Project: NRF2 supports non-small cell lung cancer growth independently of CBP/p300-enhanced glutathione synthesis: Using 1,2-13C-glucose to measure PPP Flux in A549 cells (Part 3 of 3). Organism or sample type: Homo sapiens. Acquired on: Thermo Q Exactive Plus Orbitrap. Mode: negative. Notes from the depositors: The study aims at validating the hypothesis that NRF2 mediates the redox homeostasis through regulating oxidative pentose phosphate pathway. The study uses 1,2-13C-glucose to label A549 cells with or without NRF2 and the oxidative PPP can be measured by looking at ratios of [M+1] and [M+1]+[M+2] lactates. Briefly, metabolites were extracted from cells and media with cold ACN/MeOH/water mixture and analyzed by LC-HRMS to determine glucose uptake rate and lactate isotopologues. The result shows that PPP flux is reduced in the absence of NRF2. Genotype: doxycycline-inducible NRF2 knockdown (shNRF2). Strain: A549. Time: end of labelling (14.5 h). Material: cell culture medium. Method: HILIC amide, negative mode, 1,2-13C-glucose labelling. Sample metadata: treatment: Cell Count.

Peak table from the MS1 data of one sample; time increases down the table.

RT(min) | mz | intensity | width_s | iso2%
7.58 | 99.924 | 1.9e5 | 1 | -
7.58 | 76.969 | 1.8e5 | 5 | -
7.58 | 172.964 | 9.1e4 | 2 | -
7.58 | 60.019 | 2.1e5 | 2 | -
7.58 | 116.968 | 1.5e5 | 4 | -
7.58 | 446.848 | 8.0e4 | 12 | -
7.59 | 60.031 | 1.4e5 | 4 | -
7.59 | 155.063 | 1.2e5 | 4 | -
7.59 | 173.030 | 1.0e5 | 4 | -
7.59 | 99.924 | 1.7e5 | 1 | -
7.59 | 172.964 | 1.0e5 | 6 | -
7.60 | 116.933 | 4.1e5 | 3 | -
7.61 | 142.019 | 2.7e5 | 13 | -
7.61 | 125.899 | 2.0e5 | 6 | -
7.62 | 61.971 | 2.3e5 | 3 | -
7.62 | 99.924 | 2.0e5 | 4 | -
7.62 | 116.886 | 1.7e5 | 3 | -
7.62 | 60.014 | 1.1e5 | 6 | -
7.62 | 116.923 | 1.4e5 | 4 | -
7.64 | 173.030 | 9.9e4 | 6 | -
7.65 | 176.935 | 9.0e4 | 3 | -
7.67 | 172.965 | 1.1e5 | 4 | -
7.67 | 76.969 | 1.7e5 | 2 | -
7.67 | 154.940 | 8.8e4 | 3 | -
7.67 | 213.076 | 8.0e4 | 10 | -
7.68 | 99.924 | 2.3e5 | 3 | -
7.68 | 155.063 | 1.4e5 | 6 | -
7.68 | 76.969 | 1.7e5 | 4 | -
7.68 | 155.007 | 1.5e5 | 15 | -
7.69 | 118.926 | 6.0e5 | 31 | -
7.70 | 125.899 | 2.5e5 | 5 | -
7.70 | 137.026 | 1.0e5 | 2 | -
7.70 | 154.994 | 1.9e5 | 26 | -
7.71 | 116.933 | 4.8e5 | 5 | -
7.71 | 142.019 | 2.9e5 | 11 | -
7.71 | 116.923 | 1.4e5 | 8 | -
7.71 | 172.949 | 1.0e5 | 4 | -
7.71 | 172.883 | 1.0e5 | 8 | -
7.71 | 116.886 | 1.6e5 | 3 | -
7.71 | 282.545 | 1.3e5 | 2 | -
